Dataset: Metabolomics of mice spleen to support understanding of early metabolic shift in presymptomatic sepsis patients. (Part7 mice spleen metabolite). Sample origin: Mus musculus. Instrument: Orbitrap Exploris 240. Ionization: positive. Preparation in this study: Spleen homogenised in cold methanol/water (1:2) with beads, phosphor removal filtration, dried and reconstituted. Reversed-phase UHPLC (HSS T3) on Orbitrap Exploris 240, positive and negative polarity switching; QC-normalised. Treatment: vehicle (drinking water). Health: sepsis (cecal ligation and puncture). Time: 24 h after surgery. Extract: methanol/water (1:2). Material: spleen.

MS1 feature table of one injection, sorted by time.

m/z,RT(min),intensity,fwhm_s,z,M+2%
155.107,7.32,8.2e5,7,-,-
109.101,7.32,4.1e5,9,-,-
227.125,7.33,1.7e6,3,-,-
172.133,7.33,1.7e6,4,-,-
195.099,7.33,5.8e5,3,-,-
83.085,7.33,5.2e5,3,-,-
173.117,7.33,4.3e5,5,-,-
213.160,7.34,2.3e6,3,-,-
146.118,7.34,7.8e5,5,-,-
88.076,7.34,4.1e5,72,-,-
213.149,7.35,3.2e5,7,-,-
198.149,7.37,1.2e6,3,-,-
651.367,7.38,2.2e6,3,3,-
779.999,7.38,2.1e6,3,-,-
780.400,7.38,2.0e6,3,-,-
780.200,7.38,1.9e6,4,-,-
780.600,7.38,1.5e6,3,-,-
177.127,7.38,8.2e5,3,-,-
974.746,7.38,7.1e5,3,-,-
779.797,7.38,5.8e5,4,-,-
186.149,7.38,5.4e5,4,-,-
650.501,7.38,4.0e5,3,-,-
255.207,7.39,2.6e6,3,-,-
89.071,7.39,1.5e6,3,-,-
254.173,7.40,3.0e6,3,-,-
222.146,7.40,1.5e6,3,-,-
207.159,7.40,1.4e6,3,-,-
183.138,7.40,1.3e6,3,-,-
151.096,7.40,4.9e5,23,-,-
261.127,7.41,2.8e6,3,-,-
95.085,7.41,9.5e5,3,-,-
479.321,7.42,3.0e6,3,-,-
796.411,7.43,3.3e6,4,1,46
796.605,7.43,2.9e6,3,-,-
766.953,7.43,2.9e6,4,-,-
766.878,7.43,2.4e6,5,3,-
739.669,7.43,2.3e6,3,-,-
739.561,7.43,2.3e6,4,-,-
828.147,7.43,2.1e6,4,-,-
739.812,7.43,2.1e6,3,-,-
900.204,7.43,2.0e6,5,-,-
796.334,7.43,1.7e6,5,-,-
798.453,7.43,1.5e6,4,2,-
796.257,7.43,1.3e6,3,-,-
739.885,7.43,1.2e6,3,-,-
900.073,7.43,1.1e6,3,-,-
900.376,7.43,1.0e6,4,-,-
768.950,7.43,8.7e5,5,-,-
768.911,7.43,7.6e5,3,-,-
767.250,7.43,7.5e5,5,-,-
798.720,7.43,5.9e5,5,-,-
767.138,7.44,3.0e6,3,-,-
828.308,7.44,2.9e6,3,-,-
828.428,7.44,2.8e6,3,-,-
862.821,7.44,2.7e6,3,-,-
828.389,7.44,2.6e6,4,-,-
828.108,7.44,2.5e6,3,1,-
739.776,7.44,2.5e6,3,-,-
739.598,7.44,2.2e6,5,-,-
796.297,7.44,2.0e6,3,1,36
798.372,7.44,2.0e6,3,-,-
828.509,7.44,2.0e6,3,-,-
796.720,7.44,2.0e6,3,-,-
739.741,7.44,1.9e6,3,-,-
862.696,7.44,1.9e6,3,-,-
796.681,7.44,1.9e6,2,-,-
828.469,7.44,1.9e6,3,-,-
350.181,7.44,1.8e6,3,-,-
798.638,7.44,1.6e6,3,-,-
862.567,7.44,1.6e6,3,-,-
798.330,7.44,1.4e6,3,-,-
940.985,7.44,1.3e6,3,-,-
798.490,7.44,1.3e6,3,-,-
355.136,7.44,1.2e6,3,-,-
900.160,7.44,1.2e6,3,-,-
714.233,7.44,1.1e6,5,-,-
767.841,7.44,1.1e6,3,-,-
769.099,7.44,1.0e6,3,-,-
795.912,7.44,1.0e6,3,-,-
830.306,7.44,7.5e5,3,-,-
767.804,7.44,7.0e5,3,-,-
766.397,7.44,6.6e5,3,-,-
741.557,7.44,6.6e5,4,-,-
874.980,7.44,5.7e5,7,-,-
203.086,7.44,4.8e5,11,-,-
765.066,7.44,4.6e5,4,-,-
796.450,7.45,3.1e6,5,-,-
828.227,7.45,2.6e6,4,1,-
828.348,7.45,2.6e6,3,-,-
862.863,7.45,2.4e6,3,-,-
900.334,7.45,2.3e6,3,-,-
739.633,7.45,1.8e6,4,-,-
202.078,7.45,1.8e6,11,-,-
796.643,7.45,1.8e6,3,-,-
862.779,7.45,1.8e6,3,-,-
862.736,7.45,1.7e6,4,-,-
941.121,7.45,1.6e6,4,-,-
652.355,7.45,1.6e6,3,-,-
766.840,7.45,1.3e6,6,-,-
815.294,7.45,1.1e6,4,-,-
828.028,7.45,7.9e5,5,-,-
740.419,7.45,7.6e5,5,-,-
798.067,7.45,6.7e5,5,-,-
652.154,7.46,2.1e6,3,-,-
651.954,7.46,2.1e6,3,-,-
814.690,7.46,1.8e6,5,-,-
814.942,7.46,1.8e6,3,-,-
839.981,7.46,6.5e5,5,-,-
706.888,7.48,3.4e6,3,2,-
566.112,7.48,3.0e6,3,-,-
565.912,7.48,2.7e6,3,-,-
807.445,7.48,2.0e6,3,3,-
942.513,7.48,1.4e6,3,-,-
566.313,7.48,1.3e6,3,-,-
309.227,7.48,1.3e6,5,-,-
642.531,7.50,3.3e6,3,3,-
771.237,7.50,3.3e6,3,-,-
642.698,7.50,3.2e6,3,-,-
771.437,7.50,2.3e6,3,-,-
770.635,7.50,1.9e6,2,-,-
642.364,7.50,1.4e6,3,-,-
563.309,7.51,3.3e6,3,-,-
562.908,7.51,2.5e6,3,-,-
563.510,7.51,2.2e6,3,-,-
717.114,7.51,1.1e6,2,-,-
717.365,7.51,1.1e6,2,-,-
167.107,7.51,4.6e5,11,-,-
965.492,7.52,1.6e6,3,2,-
965.745,7.52,1.4e6,3,2,-
772.597,7.52,5.1e5,3,-,-
155.107,7.53,6.9e5,6,-,-
965.246,7.53,5.3e5,3,-,-
772.796,7.53,5.2e5,3,-,-
293.196,7.53,5.0e5,3,-,-
88.022,7.54,4.9e5,3,-,-
186.149,7.54,3.0e5,3,-,-
212.164,7.56,1.2e6,5,-,-
158.027,7.57,1.4e6,3,-,-
236.072,7.57,1.3e6,3,-,-
268.188,7.59,8.3e5,3,-,-
197.151,7.59,6.3e5,3,-,-
109.065,7.59,5.4e5,3,-,-
151.112,7.59,4.3e5,4,-,-
315.134,7.59,4.0e5,3,-,-
287.149,7.60,2.2e6,3,-,-
214.180,7.60,1.9e6,3,-,-
347.170,7.60,1.3e6,3,-,-
236.162,7.60,5.4e5,3,-,-
891.489,7.60,4.1e5,6,3,-
207.138,7.61,1.3e6,3,-,-
247.130,7.61,4.2e5,3,-,-
203.128,7.62,1.1e6,3,-,-
216.196,7.62,8.6e5,3,-,-
225.110,7.62,4.7e5,3,-,-
238.178,7.62,4.1e5,3,-,-
185.117,7.62,3.8e5,9,-,-
181.122,7.63,9.3e5,3,-,-
461.291,7.63,7.4e5,3,-,-
439.278,7.63,6.4e5,3,-,-
669.370,7.63,4.9e5,3,-,-
669.118,7.63,3.0e5,3,-,-
213.149,7.63,2.9e5,9,-,-
505.317,7.64,8.4e5,3,-,-
483.304,7.64,6.7e5,3,-,-
743.417,7.64,4.3e5,6,-,-
570.423,7.65,1.6e6,3,-,-
381.254,7.65,1.4e6,3,-,-
527.330,7.65,6.7e5,3,-,-
628.604,7.65,6.3e5,3,-,-
549.343,7.65,6.2e5,3,-,-
87.044,7.66,2.3e6,3,-,-
683.545,7.66,1.7e6,3,-,-
683.378,7.66,1.2e6,3,3,-
205.143,7.66,1.2e6,3,-,-
820.053,7.66,1.1e6,3,-,-
820.253,7.66,1.0e6,3,-,-
819.850,7.66,9.6e5,3,-,-
683.212,7.66,5.5e5,3,-,-
223.132,7.66,3.0e5,6,-,-
257.222,7.67,1.3e6,3,-,-
315.134,7.67,7.3e5,3,-,-
337.116,7.67,6.8e5,3,-,-
144.138,7.67,6.5e5,3,-,-
186.149,7.67,6.4e5,4,-,-
241.141,7.67,5.7e5,3,-,-
187.133,7.67,4.2e5,3,-,-
201.149,7.67,3.2e5,7,-,-
332.161,7.69,2.3e6,3,1,-
163.075,7.69,7.4e5,4,-,-
384.296,7.69,6.9e5,4,-,-
367.269,7.69,6.0e5,4,-,-
259.238,7.72,1.7e6,3,-,-
266.173,7.73,3.0e6,3,-,-
217.122,7.73,1.1e6,3,-,-
200.165,7.73,4.5e5,3,-,-
267.195,7.73,4.1e5,3,-,-
495.224,7.74,1.3e6,3,-,-
299.062,7.74,9.8e5,4,-,-
113.060,7.75,6.6e5,5,-,-
246.222,7.75,4.1e5,4,-,-
199.180,7.75,3.9e5,5,-,-
749.084,7.75,3.8e5,3,-,-
229.180,7.76,2.6e6,3,-,-
266.152,7.76,2.3e6,3,1,-
107.049,7.76,2.0e6,3,-,-
177.055,7.76,1.7e6,3,-,-
149.023,7.76,1.7e6,3,-,-
243.195,7.76,1.5e6,3,-,-
298.178,7.76,1.5e6,3,-,-
242.211,7.76,1.2e6,3,-,-
227.212,7.76,9.4e5,3,-,-
750.688,7.76,6.4e5,5,-,-
95.085,7.76,6.0e5,6,-,-
718.891,7.76,5.3e5,4,-,-
832.774,7.76,3.9e5,4,3,-
133.101,7.76,3.4e5,3,-,-
123.080,7.76,3.2e5,23,-,-
821.595,7.78,1.4e6,3,-,-
109.101,7.78,1.4e6,3,-,-
762.766,7.78,3.9e5,3,-,-
736.398,7.78,3.9e5,3,-,-
762.838,7.79,7.4e5,3,-,-
762.980,7.79,7.0e5,2,-,-
902.043,7.79,5.7e5,6,-,-
241.177,7.79,5.2e5,3,-,-
821.823,7.79,5.1e5,3,-,-
255.158,7.79,5.1e5,7,-,-
821.748,7.79,4.8e5,4,-,-
821.514,7.79,4.5e5,7,-,-
841.840,7.79,4.0e5,3,-,-
762.908,7.80,6.7e5,3,-,-
763.195,7.80,4.8e5,3,-,-
195.138,7.80,3.9e5,11,-,-
821.439,7.81,5.4e5,5,-,-
346.223,7.82,7.4e5,3,-,-
191.164,7.82,5.4e5,3,-,-
263.056,7.83,3.2e6,3,-,-
224.062,7.83,2.6e6,3,-,-
225.061,7.83,1.9e6,3,-,-
225.043,7.83,7.1e5,3,-,-
448.218,7.84,1.7e6,3,-,-
240.196,7.84,4.9e5,3,-,-
241.141,7.84,4.4e5,3,-,-
215.164,7.84,4.0e5,5,-,-
353.232,7.84,3.8e5,5,-,-
265.104,7.85,1.1e6,3,-,-
170.154,7.85,7.3e5,3,-,-
237.157,7.85,6.6e5,3,-,-
308.170,7.85,5.4e5,4,-,-
201.148,7.85,3.3e5,3,-,-
442.338,7.85,3.1e5,3,-,-
317.244,7.86,5.9e5,3,-,-
237.147,7.86,4.9e5,4,-,-
102.091,7.87,3.3e5,3,-,-
252.997,7.88,3.2e6,3,-,-
176.989,7.88,5.2e5,3,-,-
174.992,7.89,1.4e6,3,-,-
534.255,7.89,9.6e5,3,-,-
348.990,7.89,6.2e5,3,-,-
254.994,7.89,5.9e5,3,-,-
350.987,7.89,5.6e5,3,-,-
392.228,7.89,4.8e5,3,-,-
98.984,7.89,4.8e5,3,-,-
831.239,7.91,6.8e5,5,-,-
244.206,7.91,3.3e5,3,-,-
923.262,7.91,3.1e5,5,3,-
376.260,7.92,2.7e6,3,1,-
831.138,7.92,6.9e5,4,-,-
831.037,7.92,5.5e5,5,2,-
899.365,7.92,5.2e5,3,-,-
923.485,7.92,4.7e5,5,-,-
308.186,7.92,4.6e5,3,-,-
755.855,7.92,4.3e5,5,-,-
755.673,7.92,4.2e5,5,-,-
809.229,7.92,4.0e5,5,-,-
923.375,7.92,3.9e5,5,3,-
923.820,7.92,3.7e5,3,-,-
899.141,7.92,3.1e5,5,-,-
809.327,7.92,3.1e5,4,-,-
831.341,7.93,6.2e5,3,-,-
830.937,7.93,4.8e5,4,2,-
266.139,7.93,4.1e5,3,-,-
755.764,7.93,3.9e5,3,-,-
202.180,7.94,8.0e5,3,-,-
620.291,7.95,7.1e5,3,-,-
242.212,7.95,5.7e5,3,-,-
225.148,7.97,1.6e6,3,-,-
396.274,7.97,3.3e5,3,-,-
81.070,7.98,1.3e6,3,-,-
139.148,7.98,1.2e6,3,-,-
309.204,7.98,6.9e5,3,-,-
177.127,7.98,6.1e5,3,-,-
97.101,7.98,4.9e5,3,-,-
135.080,7.98,3.8e5,3,-,-
277.179,7.98,3.4e5,3,-,-
249.185,7.99,6.6e5,8,-,-
632.172,7.99,3.9e5,3,-,-
427.317,7.99,3.6e5,3,-,-
187.148,7.99,3.5e5,3,-,-
225.196,8.02,1.3e6,3,-,-
209.154,8.02,1.3e6,4,-,-
228.269,8.02,7.0e5,3,-,-
171.138,8.02,5.7e5,13,-,-
285.206,8.02,3.2e5,4,-,-
360.324,8.03,2.9e6,20,1,-
355.246,8.03,3.6e5,3,-,-
369.384,8.03,3.0e5,14,-,-
376.298,8.04,5.5e5,22,-,-
318.281,8.04,4.6e5,3,-,-
295.190,8.04,4.6e5,3,-,-
446.238,8.04,4.1e5,3,-,-
340.348,8.04,3.1e5,18,-,-
198.185,8.05,6.3e5,3,-,-
648.149,8.07,1.3e6,3,1,-
227.201,8.07,6.9e5,4,-,-
384.274,8.07,3.7e5,5,-,-
302.269,8.08,1.2e6,3,-,-
437.194,8.08,6.8e5,3,-,-
119.085,8.08,4.5e5,4,-,-
319.175,8.08,4.0e5,3,-,-
184.170,8.08,3.1e5,3,-,-
446.254,8.08,3.0e5,3,-,-
68.576,8.09,2.3e6,3,-,-
249.206,8.09,1.6e6,5,1,-
648.202,8.09,1.2e6,3,-,-
219.138,8.09,1.1e6,4,-,-
716.101,8.09,6.2e5,3,-,-
173.154,8.09,4.2e5,4,-,-
68.688,8.09,3.9e5,3,-,-
271.188,8.09,3.3e5,5,-,-
738.085,8.09,3.2e5,3,-,-
254.211,8.10,5.5e5,3,-,-
620.364,8.10,5.2e5,3,-,-
272.222,8.10,3.2e5,3,-,-
230.248,8.11,7.3e5,3,-,-
214.253,8.11,4.4e5,4,-,-
217.122,8.12,4.7e5,5,-,-
381.298,8.12,4.2e5,60,-,-
331.217,8.12,3.0e5,3,-,-
231.159,8.14,3.1e6,3,1,-
171.102,8.14,1.9e6,3,-,-
189.112,8.14,7.2e5,3,-,-
129.055,8.14,6.9e5,3,-,-
143.070,8.14,4.1e5,3,-,-
253.180,8.14,4.0e5,7,-,-
111.044,8.14,3.7e5,3,-,-
430.347,8.14,3.1e5,3,-,-
227.164,8.15,2.2e6,3,1,-
209.154,8.15,1.7e6,3,1,-
249.146,8.15,8.7e5,3,-,-
177.127,8.15,4.2e5,3,-,-
706.328,8.15,3.9e5,3,-,-
135.117,8.15,3.6e5,3,-,-
200.237,8.15,3.2e5,3,-,-
221.117,8.16,1.3e6,3,-,-
277.180,8.16,9.1e5,3,-,-
310.235,8.16,8.2e5,3,-,-
294.206,8.16,4.0e5,3,-,-
153.127,8.16,3.4e5,4,-,-
253.141,8.16,3.1e5,4,-,-
256.227,8.17,2.7e6,4,1,-
278.209,8.17,1.3e6,3,1,-
290.269,8.17,1.1e6,3,-,-
135.080,8.17,6.3e5,3,-,-
201.127,8.17,3.3e5,3,-,-
149.096,8.17,3.3e5,5,-,-
172.170,8.18,1.9e6,3,-,-
387.193,8.18,3.8e5,3,-,-
251.070,8.22,3.3e6,3,1,-
347.125,8.22,1.2e6,5,1,-
311.128,8.22,5.0e5,3,-,-
230.248,8.23,4.8e5,4,-,-
177.055,8.24,7.7e5,3,-,-
163.039,8.24,5.2e5,4,-,-
251.128,8.24,5.0e5,3,-,-
129.127,8.24,3.3e5,3,-,-
239.162,8.26,9.3e5,4,-,-
557.348,8.27,1.6e6,3,2,-
601.374,8.27,1.3e6,3,2,-
111.117,8.27,9.6e5,5,-,-
304.300,8.27,8.7e5,3,1,-
229.143,8.27,5.8e5,3,-,-
263.082,8.27,5.3e5,4,-,-
580.364,8.27,3.9e5,3,-,-
535.335,8.28,1.7e6,3,1,-
491.309,8.28,1.3e6,3,2,-
513.824,8.28,1.1e6,3,-,-
332.120,8.28,6.2e5,3,-,-
225.061,8.28,5.3e5,3,-,-
299.078,8.28,3.3e5,3,-,-
514.325,8.28,3.1e5,3,-,-
297.082,8.29,2.2e6,3,-,-
288.290,8.29,1.5e6,3,1,-
315.093,8.29,8.9e5,3,1,-
337.075,8.29,8.2e5,3,-,-
447.283,8.29,6.9e5,3,-,-
224.062,8.29,6.7e5,3,-,-
299.062,8.29,5.8e5,3,-,-
469.798,8.29,5.4e5,3,-,-
430.888,8.29,5.0e5,3,-,-
